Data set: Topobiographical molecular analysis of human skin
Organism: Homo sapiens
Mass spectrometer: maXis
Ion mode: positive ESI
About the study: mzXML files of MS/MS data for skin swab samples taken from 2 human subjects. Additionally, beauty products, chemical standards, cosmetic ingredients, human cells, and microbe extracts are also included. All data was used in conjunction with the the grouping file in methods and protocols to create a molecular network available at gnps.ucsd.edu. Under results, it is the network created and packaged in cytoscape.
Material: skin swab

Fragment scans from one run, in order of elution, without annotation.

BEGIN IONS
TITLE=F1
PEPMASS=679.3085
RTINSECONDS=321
149.057 3
245.147 4
337.104 62
338.104 19
339.111 4
365.135 100
365.187 4
365.225 3
366.140 30
367.149 11
END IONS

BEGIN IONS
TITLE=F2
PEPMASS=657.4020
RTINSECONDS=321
135.117 11
149.060 13
215.174 12
334.094 16
337.104 70
338.109 100
339.111 87
340.113 58
341.118 11
415.231 11
END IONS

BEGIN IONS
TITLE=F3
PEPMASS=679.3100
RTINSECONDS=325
109.100 2
337.104 42
338.103 12
339.113 4
365.136 100
366.140 17
367.140 2
369.252 2
466.752 2
END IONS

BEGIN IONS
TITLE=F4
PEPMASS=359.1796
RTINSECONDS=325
105.034 45
107.085 3
110.075 3
137.094 3
149.060 62
150.066 6
150.136 3
163.075 100
164.078 16
319.194 3
END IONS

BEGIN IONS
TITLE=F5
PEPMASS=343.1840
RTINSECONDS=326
105.033 69
106.036 6
127.114 6
149.060 9
163.075 100
164.080 29
202.114 7
214.116 6
291.165 7
303.105 6
END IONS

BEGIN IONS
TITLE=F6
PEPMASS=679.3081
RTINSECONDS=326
151.109 4
219.138 4
227.057 4
337.105 51
338.110 12
365.136 100
366.140 13
367.147 5
641.406 4
677.399 3
END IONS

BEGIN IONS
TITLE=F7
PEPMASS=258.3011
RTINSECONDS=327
99.080 40
105.035 100
123.045 46
163.076 77
163.151 46
187.077 49
203.232 47
225.181 58
240.266 54
256.311 42
END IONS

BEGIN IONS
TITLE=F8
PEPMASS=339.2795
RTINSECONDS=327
105.033 4
337.104 100
END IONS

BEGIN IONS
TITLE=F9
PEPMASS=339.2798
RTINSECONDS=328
163.074 4
337.105 100
337.233 3
END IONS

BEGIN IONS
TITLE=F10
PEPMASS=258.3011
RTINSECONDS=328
105.037 29
109.003 34
125.097 35
162.890 35
163.076 100
164.080 30
169.091 30
171.104 31
189.115 31
241.183 31
END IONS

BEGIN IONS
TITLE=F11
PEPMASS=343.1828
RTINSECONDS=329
105.034 33
141.091 2
153.088 3
163.076 100
164.079 19
199.171 2
305.178 2
311.212 3
325.250 3
327.255 3
END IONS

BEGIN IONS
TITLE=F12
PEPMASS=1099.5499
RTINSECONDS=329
171.121 95
207.116 85
357.221 90
477.262 67
559.258 69
739.322 69
799.362 90
897.331 67
920.400 100
1094.493 97
END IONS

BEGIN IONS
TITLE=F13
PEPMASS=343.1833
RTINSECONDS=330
105.033 33
106.039 6
125.098 4
163.075 100
164.078 17
282.276 5
310.224 2
313.208 2
327.258 3
343.179 2
END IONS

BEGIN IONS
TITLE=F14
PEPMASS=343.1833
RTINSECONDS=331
105.034 79
106.037 10
163.076 100
164.080 13
181.115 7
193.124 9
236.110 9
251.086 8
277.077 8
328.262 8
END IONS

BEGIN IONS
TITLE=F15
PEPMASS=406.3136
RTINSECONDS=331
185.118 9
201.148 18
227.129 45
227.174 8
245.138 21
251.184 9
334.134 8
352.231 8
371.243 100
372.246 16
END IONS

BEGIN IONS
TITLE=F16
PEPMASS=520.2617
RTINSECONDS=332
105.033 27
149.060 100
150.065 12
163.072 17
184.073 18
193.090 21
293.100 30
294.104 13
337.126 39
505.311 13
END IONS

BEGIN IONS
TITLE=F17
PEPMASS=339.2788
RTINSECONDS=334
105.033 5
135.116 3
153.095 5
163.074 5
174.002 5
199.115 4
243.073 4
337.105 100
337.237 6
337.286 4
END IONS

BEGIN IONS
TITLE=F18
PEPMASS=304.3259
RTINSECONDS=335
107.073 59
113.058 76
141.091 37
151.114 39
163.111 44
243.169 41
259.069 46
273.130 41
285.289 50
289.180 100
END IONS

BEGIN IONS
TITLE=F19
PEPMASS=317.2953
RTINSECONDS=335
105.033 39
109.101 6
135.060 6
149.059 100
150.062 19
151.071 9
221.094 6
245.228 14
263.236 6
281.244 8
END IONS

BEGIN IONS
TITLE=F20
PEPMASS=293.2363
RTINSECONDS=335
125.096 44
151.113 65
153.092 44
193.096 31
223.131 100
224.136 88
248.180 35
275.201 67
277.218 81
291.191 38
END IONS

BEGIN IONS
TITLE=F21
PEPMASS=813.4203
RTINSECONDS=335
122.105 100
129.074 91
229.819 70
287.162 70
311.208 91
312.211 63
432.238 65
621.082 72
809.450 65
810.391 74
END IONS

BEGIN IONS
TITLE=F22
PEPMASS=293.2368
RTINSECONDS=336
151.112 100
152.116 18
161.101 10
177.127 11
223.132 11
247.203 18
248.209 10
257.186 12
275.203 21
291.195 20
END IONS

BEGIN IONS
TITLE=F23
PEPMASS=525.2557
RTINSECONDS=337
87.875 58
199.172 86
222.037 60
235.157 58
242.166 60
270.210 63
295.216 58
323.184 77
473.375 65
522.336 100
END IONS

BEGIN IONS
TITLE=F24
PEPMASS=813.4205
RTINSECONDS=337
157.102 100
181.102 100
186.126 66
462.219 66
471.278 85
559.251 66
569.577 66
575.332 66
733.354 78
809.396 73
END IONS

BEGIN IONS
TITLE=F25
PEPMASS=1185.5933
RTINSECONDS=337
251.148 58
825.364 41
885.393 38
945.404 64
1005.432 100
1065.464 76
1066.463 52
1125.450 46
1125.493 51
1181.541 41
END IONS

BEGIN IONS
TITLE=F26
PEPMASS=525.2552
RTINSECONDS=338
105.071 64
133.088 100
163.074 64
171.106 67
199.169 98
223.124 62
230.141 62
255.125 74
409.765 67
523.292 76
END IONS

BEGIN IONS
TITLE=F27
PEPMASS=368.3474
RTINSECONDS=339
106.085 18
179.145 13
197.081 6
227.134 8
235.174 6
277.213 9
307.262 57
308.267 20
365.133 9
366.141 100
END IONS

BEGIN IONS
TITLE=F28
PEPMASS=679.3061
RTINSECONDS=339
147.117 5
337.105 46
338.108 8
339.109 6
365.136 100
366.138 19
367.142 9
473.360 4
517.677 4
677.432 7
END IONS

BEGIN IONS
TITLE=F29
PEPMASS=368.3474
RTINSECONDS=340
88.076 7
106.086 19
171.136 8
267.157 9
282.287 8
299.164 9
307.265 26
308.265 14
349.237 7
366.139 100
END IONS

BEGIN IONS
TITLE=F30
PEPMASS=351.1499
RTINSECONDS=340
149.058 79
163.076 65
182.117 74
183.100 62
243.073 65
248.149 68
269.169 82
297.101 100
331.193 79
340.693 65
END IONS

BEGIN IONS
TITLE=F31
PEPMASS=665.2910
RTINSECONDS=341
198.014 6
337.103 47
338.105 8
351.121 100
352.121 15
353.125 6
365.138 7
366.145 10
651.360 6
663.331 8
END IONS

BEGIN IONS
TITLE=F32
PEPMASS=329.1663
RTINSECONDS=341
91.056 15
105.032 24
119.049 17
119.086 9
120.054 10
149.059 100
163.076 23
275.195 13
286.280 11
293.213 11
END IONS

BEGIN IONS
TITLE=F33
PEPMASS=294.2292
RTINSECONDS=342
105.066 55
112.034 100
121.105 86
163.145 55
165.054 52
226.084 57
229.069 60
243.219 81
275.190 52
292.190 52
END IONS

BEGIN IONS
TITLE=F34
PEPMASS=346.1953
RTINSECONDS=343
105.034 35
106.038 10
119.052 30
136.034 8
149.059 81
163.074 100
164.079 22
165.082 10
207.093 8
275.138 8
END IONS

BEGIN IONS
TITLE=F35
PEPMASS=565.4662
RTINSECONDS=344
235.142 4
247.154 3
272.226 4
293.205 4
294.204 100
295.209 18
337.106 4
511.372 4
562.350 6
563.350 11
END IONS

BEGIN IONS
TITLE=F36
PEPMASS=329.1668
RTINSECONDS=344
105.035 17
119.047 8
119.088 8
133.101 7
149.060 100
163.075 14
194.150 7
194.993 9
292.194 8
295.226 10
END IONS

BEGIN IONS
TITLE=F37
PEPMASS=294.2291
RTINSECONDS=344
112.036 65
134.112 65
179.100 68
194.130 65
203.107 65
215.016 71
236.241 79
257.193 100
277.226 74
292.245 71
END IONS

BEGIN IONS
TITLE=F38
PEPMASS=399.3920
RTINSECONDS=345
296.295 100
297.298 31
298.298 2
397.305 2
END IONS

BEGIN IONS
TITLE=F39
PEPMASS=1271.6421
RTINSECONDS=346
119.079 36
589.314 60
709.371 45
1031.443 71
1091.472 62
1151.491 71
1152.481 68
1211.512 100
1212.509 54
1269.562 49
END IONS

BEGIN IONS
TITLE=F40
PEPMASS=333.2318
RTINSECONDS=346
105.033 19
106.035 6
126.098 3
149.060 100
150.064 3
172.035 3
221.226 4
241.211 3
293.214 4
331.188 7
END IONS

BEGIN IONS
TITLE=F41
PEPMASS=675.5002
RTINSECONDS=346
105.030 8
337.105 61
343.151 11
365.137 100
366.137 11
639.434 11
657.429 9
658.458 8
659.465 8
673.428 11
END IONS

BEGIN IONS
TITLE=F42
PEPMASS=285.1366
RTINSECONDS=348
105.033 41
143.113 7
163.075 100
164.076 18
170.124 6
210.111 7
211.110 6
247.098 8
249.077 7
251.195 7
END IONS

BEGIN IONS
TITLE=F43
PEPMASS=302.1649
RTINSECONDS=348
105.005 3
105.034 35
106.040 3
163.075 100
164.078 24
190.074 3
201.044 3
218.067 3
239.054 3
286.899 3
END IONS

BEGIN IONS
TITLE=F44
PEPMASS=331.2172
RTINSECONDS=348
105.033 19
125.096 3
127.112 4
139.075 3
149.060 100
150.064 10
158.009 3
163.074 5
309.181 3
317.186 3
END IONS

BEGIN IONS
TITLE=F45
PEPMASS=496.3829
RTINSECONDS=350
99.043 22
104.109 64
125.001 59
161.050 23
184.073 100
203.048 22
345.742 24
478.331 61
480.334 29
488.260 24
END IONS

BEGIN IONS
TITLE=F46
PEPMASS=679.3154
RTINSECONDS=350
121.103 4
229.075 5
337.103 46
338.106 7
339.114 4
340.113 4
365.135 100
366.139 23
367.146 9
677.398 5
END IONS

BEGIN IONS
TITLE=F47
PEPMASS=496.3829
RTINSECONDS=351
104.107 100
123.043 52
124.997 83
184.072 86
323.170 44
343.152 39
344.214 41
392.201 39
459.304 47
478.330 78
END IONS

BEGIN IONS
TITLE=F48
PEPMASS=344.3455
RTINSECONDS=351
91.061 8
105.034 37
106.036 7
111.897 6
163.076 100
164.078 18
224.146 7
239.236 6
265.023 6
283.265 11
END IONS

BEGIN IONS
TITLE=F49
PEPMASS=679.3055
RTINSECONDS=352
187.022 4
199.129 4
234.112 4
337.105 33
338.112 18
363.931 4
364.143 4
365.136 100
366.140 27
453.362 4
END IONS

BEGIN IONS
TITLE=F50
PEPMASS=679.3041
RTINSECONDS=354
317.183 3
335.225 3
337.104 100
337.195 5
338.108 25
339.106 3
365.136 88
366.139 25
367.138 5
677.336 8
END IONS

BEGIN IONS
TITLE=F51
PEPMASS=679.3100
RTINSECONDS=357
337.105 100
338.107 19
339.112 5
365.136 69
366.138 21
367.138 3
END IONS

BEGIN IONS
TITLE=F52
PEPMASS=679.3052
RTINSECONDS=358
108.936 4
157.106 3
163.111 3
337.105 64
338.108 18
339.105 3
365.136 100
366.140 20
367.131 4
395.230 3
END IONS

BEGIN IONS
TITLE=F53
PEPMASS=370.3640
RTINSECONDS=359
105.033 16
106.087 39
163.075 36
238.993 17
251.238 22
279.233 20
309.279 100
310.285 43
325.138 18
354.266 25
END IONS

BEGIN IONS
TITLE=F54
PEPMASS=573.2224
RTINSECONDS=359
144.099 23
182.085 26
227.163 27
261.109 30
337.106 100
338.109 25
365.137 59
383.257 27
518.813 23
553.336 23
END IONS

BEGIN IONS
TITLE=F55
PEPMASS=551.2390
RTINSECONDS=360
105.033 32
106.036 4
149.060 100
150.062 12
193.086 35
194.090 6
341.103 4
342.107 4
385.130 2
548.351 2
END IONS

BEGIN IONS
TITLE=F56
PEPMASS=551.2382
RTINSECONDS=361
105.033 45
149.060 100
150.064 31
163.073 27
193.086 55
270.194 10
341.099 11
351.141 14
548.866 10
549.373 14
END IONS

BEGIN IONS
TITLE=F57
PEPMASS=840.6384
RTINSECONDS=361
93.069 87
133.103 81
149.135 100
150.096 77
161.116 77
256.174 87
305.178 87
660.244 84
821.493 81
823.524 84
END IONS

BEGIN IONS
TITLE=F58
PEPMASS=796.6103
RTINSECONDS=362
131.071 69
133.107 38
147.087 54
229.162 51
233.192 82
243.163 60
640.329 38
779.515 63
780.506 100
793.403 43
END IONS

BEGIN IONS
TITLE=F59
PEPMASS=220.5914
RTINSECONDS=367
105.033 57
160.987 16
163.076 60
164.078 15
179.002 30
197.014 16
200.064 18
209.065 100
215.021 19
218.070 39
END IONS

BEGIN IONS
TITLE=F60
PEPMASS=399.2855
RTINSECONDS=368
105.034 14
137.133 7
143.007 14
163.076 43
199.075 100
200.080 13
243.097 9
287.125 9
299.161 78
300.163 10
END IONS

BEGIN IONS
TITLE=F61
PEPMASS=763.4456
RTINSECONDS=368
146.982 4
221.055 9
321.143 7
365.136 12
419.075 3
421.232 100
421.319 3
422.236 21
436.090 4
760.231 3
END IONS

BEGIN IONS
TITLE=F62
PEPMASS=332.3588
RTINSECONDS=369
105.033 25
149.060 100
150.064 18
161.132 10
223.075 10
241.269 8
244.088 9
311.062 8
312.055 12
315.047 8
END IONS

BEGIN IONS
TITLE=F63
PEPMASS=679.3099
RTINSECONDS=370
163.073 2
337.106 46
338.108 14
365.136 100
366.140 21
367.141 6
END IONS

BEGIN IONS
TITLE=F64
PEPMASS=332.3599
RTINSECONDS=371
105.034 29
106.039 11
149.060 100
150.064 12
205.084 7
269.279 7
289.170 8
299.233 8
303.156 9
307.215 7
END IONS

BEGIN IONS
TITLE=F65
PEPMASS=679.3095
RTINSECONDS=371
143.061 2
301.214 2
319.197 3
337.104 34
337.202 3
338.109 12
365.135 100
366.138 31
367.141 7
677.362 3
END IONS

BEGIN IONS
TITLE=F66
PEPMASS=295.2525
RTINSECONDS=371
93.071 19
95.048 13
107.084 14
119.082 17
151.111 51
241.197 25
249.221 20
259.207 18
277.216 100
278.222 21
END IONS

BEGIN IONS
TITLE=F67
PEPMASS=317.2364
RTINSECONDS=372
99.081 7
105.032 28
123.082 7
125.095 7
141.122 7
149.059 100
150.065 21
165.166 7
245.228 9
297.159 7
END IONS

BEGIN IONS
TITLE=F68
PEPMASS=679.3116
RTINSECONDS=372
319.193 2
337.105 28
337.204 2
338.107 9
365.136 100
366.140 20
367.140 2
677.308 2
END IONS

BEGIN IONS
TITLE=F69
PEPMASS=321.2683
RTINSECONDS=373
95.085 40
106.063 46
123.118 42
202.111 53
217.193 42
231.863 44
245.230 100
263.237 93
280.150 42
281.109 47
END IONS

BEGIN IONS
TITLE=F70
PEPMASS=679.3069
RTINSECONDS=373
177.111 2
337.105 31
338.107 10
339.103 3
365.136 100
366.139 22
367.140 4
677.363 3
END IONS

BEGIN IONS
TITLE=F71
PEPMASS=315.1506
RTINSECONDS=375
105.032 51
106.036 10
133.100 10
149.059 100
150.062 31
155.091 9
251.045 9
261.223 9
278.219 12
279.232 22
END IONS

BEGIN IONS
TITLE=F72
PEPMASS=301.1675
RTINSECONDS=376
105.070 41
110.973 39
111.114 46
178.101 41
179.104 49
239.131 44
245.081 100
247.179 53
275.237 39
297.059 42
END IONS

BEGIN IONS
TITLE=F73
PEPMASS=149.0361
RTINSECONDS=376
105.034 100
106.038 17
121.030 46
122.035 14
123.029 14
131.108 13
END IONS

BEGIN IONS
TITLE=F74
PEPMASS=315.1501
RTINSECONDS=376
105.034 21
106.036 10
139.112 5
149.059 100
150.061 12
151.064 5
177.092 6
243.113 4
248.071 5
280.231 6
END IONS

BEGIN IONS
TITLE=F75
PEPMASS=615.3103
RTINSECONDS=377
133.087 7
134.089 4
177.111 7
227.200 61
228.204 8
301.140 5
337.105 100
338.108 29
597.427 16
598.428 6
END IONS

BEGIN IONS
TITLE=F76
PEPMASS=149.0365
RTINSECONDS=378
93.035 19
105.034 20
111.040 4
121.029 100
122.031 12
130.008 5
131.858 5
132.009 4
135.064 4
144.960 5
END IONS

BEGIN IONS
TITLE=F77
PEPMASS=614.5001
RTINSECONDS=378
135.080 6
215.144 4
227.200 25
301.141 5
337.105 100
338.108 21
339.105 6
425.318 4
597.423 7
599.426 4
END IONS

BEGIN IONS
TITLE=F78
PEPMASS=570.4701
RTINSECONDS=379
149.022 16
205.085 17
227.200 100
228.199 17
265.160 9
279.157 19
301.140 9
553.395 15
554.398 19
567.217 13
END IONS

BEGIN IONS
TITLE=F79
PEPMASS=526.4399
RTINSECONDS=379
177.110 18
221.136 11
227.200 100
228.204 48
365.155 13
380.221 12
509.371 39
518.347 12
523.374 13
524.411 13
END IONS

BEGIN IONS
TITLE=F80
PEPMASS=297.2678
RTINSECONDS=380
109.101 26
123.117 23
127.111 22
155.143 22
169.122 100
209.153 16
261.221 15
277.216 16
279.231 69
280.233 13
END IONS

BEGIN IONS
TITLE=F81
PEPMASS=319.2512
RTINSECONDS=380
105.035 28
179.002 27
207.096 28
208.903 29
244.072 35
257.171 39
265.256 27
285.241 29
301.138 31
317.212 100
END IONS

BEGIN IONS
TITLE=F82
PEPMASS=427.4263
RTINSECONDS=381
147.123 5
253.147 6
272.165 7
282.134 7
324.327 100
325.329 13
337.270 6
346.119 6
352.235 6
425.302 10
END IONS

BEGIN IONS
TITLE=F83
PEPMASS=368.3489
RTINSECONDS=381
106.086 55
240.140 5
247.207 6
307.262 13
308.266 8
335.687 6
350.306 10
351.307 7
365.134 5
366.140 100
END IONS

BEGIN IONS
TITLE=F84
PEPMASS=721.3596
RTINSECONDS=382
361.194 7
364.712 7
365.135 63
366.138 19
367.135 15
377.269 10
379.151 100
380.157 34
697.284 8
705.475 12
END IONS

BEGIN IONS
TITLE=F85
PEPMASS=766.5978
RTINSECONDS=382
119.090 100
121.067 54
163.113 72
222.141 54
247.204 60
275.177 64
333.142 58
337.103 62
374.240 60
750.527 56
END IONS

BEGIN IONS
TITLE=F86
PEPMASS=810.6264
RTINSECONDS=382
155.066 49
235.142 59
247.208 61
375.248 47
443.214 100
475.226 47
534.200 61
613.199 49
793.533 63
805.935 59
END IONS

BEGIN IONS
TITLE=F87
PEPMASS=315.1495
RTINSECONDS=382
105.034 16
111.082 5
149.060 100
149.094 10
150.061 9
184.143 6
205.193 5
245.067 5
251.233 6
255.134 6
END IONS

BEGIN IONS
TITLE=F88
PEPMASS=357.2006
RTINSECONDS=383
91.054 5
105.032 30
119.049 15
163.075 100
177.091 29
178.100 5
288.065 5
310.192 5
344.202 5
355.281 6
END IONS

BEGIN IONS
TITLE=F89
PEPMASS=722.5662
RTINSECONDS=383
133.084 10
365.136 83
366.141 24
379.152 100
380.155 21
381.154 11
685.420 9
705.477 21
706.476 16
719.351 9
END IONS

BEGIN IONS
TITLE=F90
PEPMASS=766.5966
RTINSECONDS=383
131.073 64
133.085 94
324.941 55
342.261 57
422.238 75
494.815 62
566.340 55
685.383 79
749.505 100
750.503 55
END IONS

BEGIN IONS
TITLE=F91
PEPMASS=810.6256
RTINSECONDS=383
163.113 86
271.154 47
349.185 78
421.217 100
495.328 47
512.290 49
513.794 47
729.382 59
790.527 47
793.526 84
END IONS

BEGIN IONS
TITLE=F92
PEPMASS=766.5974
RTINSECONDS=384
133.087 45
175.097 28
177.114 31
219.120 24
247.205 48
291.227 29
366.129 27
731.437 23
749.509 100
750.515 44
END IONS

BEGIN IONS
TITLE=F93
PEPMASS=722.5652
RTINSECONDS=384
133.086 23
147.079 18
161.129 19
291.231 23
365.135 95
366.145 34
379.149 100
380.153 36
641.354 18
705.474 23
END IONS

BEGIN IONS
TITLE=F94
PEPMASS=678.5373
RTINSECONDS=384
177.110 7
291.232 8
337.105 54
338.111 12
365.135 100
366.139 34
379.151 9
380.154 5
661.454 14
662.452 9
END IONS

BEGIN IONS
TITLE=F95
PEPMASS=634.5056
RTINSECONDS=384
133.086 16
221.141 24
291.232 22
313.211 14
319.227 16
335.259 18
337.105 100
338.106 37
617.431 52
618.431 37
END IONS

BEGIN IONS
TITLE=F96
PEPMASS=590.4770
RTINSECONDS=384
121.066 33
173.025 16
221.138 16
253.144 17
291.230 33
318.249 16
447.260 15
573.404 100
574.402 35
575.404 18
END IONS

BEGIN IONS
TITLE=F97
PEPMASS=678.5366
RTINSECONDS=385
121.062 4
133.085 10
177.112 7
337.105 54
338.107 15
365.136 100
366.139 23
379.153 8
661.448 24
662.458 5
END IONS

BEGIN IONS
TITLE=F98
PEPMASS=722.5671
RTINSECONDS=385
133.084 12
177.116 9
291.232 9
365.135 51
366.137 18
379.153 100
380.159 23
579.343 8
705.475 20
706.480 21
END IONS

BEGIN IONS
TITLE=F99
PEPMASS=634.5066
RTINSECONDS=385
133.088 19
145.100 13
207.142 12
221.136 12
247.205 19
337.104 62
353.204 12
491.279 16
617.427 100
618.432 28
END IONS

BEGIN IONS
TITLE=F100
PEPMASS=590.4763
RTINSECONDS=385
121.065 11
133.085 40
149.093 13
177.113 12
291.229 13
359.214 11
447.259 24
573.399 100
574.405 26
575.407 12
END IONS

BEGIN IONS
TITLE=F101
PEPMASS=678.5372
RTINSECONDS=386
133.087 3
164.082 4
265.166 4
337.105 48
338.108 11
365.136 100
366.140 18
367.123 4
661.449 12
662.452 6
END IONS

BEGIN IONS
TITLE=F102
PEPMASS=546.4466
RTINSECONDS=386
121.068 10
133.087 19
177.111 13
273.224 9
291.232 18
337.106 17
403.235 38
404.238 10
529.372 100
530.377 20
END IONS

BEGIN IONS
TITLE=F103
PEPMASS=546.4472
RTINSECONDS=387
133.087 20
177.112 11
221.139 10
291.229 17
335.257 8
337.097 11
403.233 23
404.238 12
529.373 100
530.378 32
END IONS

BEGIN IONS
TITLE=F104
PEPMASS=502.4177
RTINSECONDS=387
133.084 8
165.090 13
209.114 8
221.133 8
247.207 7
291.236 8
359.205 52
360.213 14
485.346 100
486.349 31
END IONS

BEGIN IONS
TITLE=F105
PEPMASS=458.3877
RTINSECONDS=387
177.109 13
247.205 10
271.159 10
291.234 14
315.180 100
316.179 26
363.310 67
364.316 30
441.321 84
442.324 21
END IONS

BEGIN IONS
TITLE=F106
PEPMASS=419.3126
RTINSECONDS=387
105.033 72
106.031 12
124.086 14
141.091 13
163.075 100
166.092 14
181.051 13
388.245 12
416.217 12
417.301 13
END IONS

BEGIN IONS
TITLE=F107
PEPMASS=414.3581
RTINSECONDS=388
105.035 10
133.084 12
163.077 20
165.091 21
209.121 11
271.154 100
272.156 12
291.232 11
397.295 25
398.294 13
END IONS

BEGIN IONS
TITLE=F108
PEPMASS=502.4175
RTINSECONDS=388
121.065 11
133.086 17
177.113 13
209.116 10
335.255 14
359.206 74
360.209 18
485.349 100
486.351 24
487.359 11
END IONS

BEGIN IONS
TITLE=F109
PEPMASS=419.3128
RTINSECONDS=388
105.033 38
106.037 9
116.999 8
119.086 8
163.075 100
164.074 10
173.080 8
209.084 8
221.137 8
275.234 8
END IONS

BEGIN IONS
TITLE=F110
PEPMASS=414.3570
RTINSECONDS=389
121.065 11
134.091 6
163.077 15
165.091 13
209.109 14
227.126 6
241.202 6
271.154 100
272.157 34
397.298 21
END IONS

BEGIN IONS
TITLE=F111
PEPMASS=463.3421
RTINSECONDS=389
210.117 47
211.136 45
254.145 43
283.171 45
309.089 100
362.226 60
366.895 50
385.298 60
439.758 48
461.289 47
END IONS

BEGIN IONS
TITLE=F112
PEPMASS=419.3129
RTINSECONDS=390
105.037 58
106.037 41
112.092 35
131.071 35
133.084 56
151.096 34
153.028 38
163.076 100
239.152 37
279.199 37
END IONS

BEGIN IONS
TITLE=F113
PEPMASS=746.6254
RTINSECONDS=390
133.087 58
177.114 38
380.214 42
407.225 38
415.090 40
423.251 39
431.257 39
711.449 50
729.537 100
730.541 50
END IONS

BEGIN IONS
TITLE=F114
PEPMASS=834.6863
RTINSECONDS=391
199.123 39
211.116 38
299.123 38
489.157 38
519.298 55
531.255 100
680.546 39
817.580 38
832.368 42
832.458 47
END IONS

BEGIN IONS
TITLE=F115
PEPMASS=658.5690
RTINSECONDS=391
133.086 29
263.052 24
365.131 64
453.337 24
459.274 29
639.470 26
641.484 100
642.487 40
643.477 33
656.494 54
END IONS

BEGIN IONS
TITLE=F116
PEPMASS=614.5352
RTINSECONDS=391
133.083 31
177.112 19
221.146 26
265.162 24
337.102 31
365.139 25
415.255 25
597.457 100
598.459 27
612.466 42
END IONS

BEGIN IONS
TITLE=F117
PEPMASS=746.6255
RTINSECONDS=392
125.056 27
133.088 36
221.142 33
227.169 30
323.180 27
483.368 28
484.365 27
547.341 28
729.533 100
744.538 32
END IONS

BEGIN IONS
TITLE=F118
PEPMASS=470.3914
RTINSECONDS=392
124.079 17
133.086 20
370.739 24
384.739 15
461.835 100
462.339 41
464.313 41
468.302 35
468.385 24
468.796 24
END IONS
